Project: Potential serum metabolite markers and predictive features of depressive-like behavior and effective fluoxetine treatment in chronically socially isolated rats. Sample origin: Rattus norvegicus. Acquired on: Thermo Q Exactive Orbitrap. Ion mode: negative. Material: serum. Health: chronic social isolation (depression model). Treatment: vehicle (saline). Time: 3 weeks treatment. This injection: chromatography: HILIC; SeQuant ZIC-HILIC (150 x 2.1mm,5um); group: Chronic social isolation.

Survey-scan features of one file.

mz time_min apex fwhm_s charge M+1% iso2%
323.0362 9.50 2.8e5 23 - - -
125.0256 9.50 1.9e5 20 - - -
216.9451 9.50 1.8e5 19 - - -
457.2362 9.50 5.4e4 39 - - -
165.0411 9.56 3.9e5 10 - - -
217.0161 9.56 3.1e5 23 - - -
85.0299 9.56 3.0e5 13 - - -
374.0419 9.56 2.9e5 10 - - -
61.9882 9.56 2.9e5 16 - - -
91.9744 9.56 2.3e5 23 - - -
99.0097 9.56 2.2e5 16 - - -
537.0458 9.56 2.0e5 19 - - -
268.0360 9.56 1.8e5 16 - - -
246.9915 9.56 1.8e5 13 - - -
378.0363 9.56 1.7e5 13 - - -
535.0485 9.56 1.5e5 13 - - -
72.0172 9.56 1.4e5 13 - - -
217.1142 9.56 1.4e5 19 - - -
95.0147 9.56 1.4e5 16 - - -
484.0418 9.56 6.4e4 23 - - -
215.1152 9.61 2.6e5 23 - - -
291.0662 9.61 1.8e5 16 - - -
482.0459 9.61 1.1e5 19 - - -
155.8669 9.61 1.0e5 33 - - -
155.0127 9.61 8.6e4 19 - - -
178.0517 9.61 7.4e4 69 - - -
174.8405 9.61 7.0e4 26 - - -
700.1709 9.61 6.2e4 23 - - -
292.1402 9.66 4.7e5 19 - - -
133.0155 9.66 4.0e5 16 - - -
128.0366 9.66 3.9e5 19 - - -
328.1170 9.66 2.8e5 19 - - -
230.9976 9.66 2.8e5 23 - - -
209.0677 9.66 2.4e5 19 - - -
175.0255 9.66 2.2e5 23 - - -
153.8696 9.66 1.8e5 26 - - -
349.0024 9.66 1.6e5 13 - - -
136.8928 9.66 1.5e5 26 - - -
626.2866 9.66 9.9e4 13 - - -
158.0832 9.66 9.8e4 69 - - -
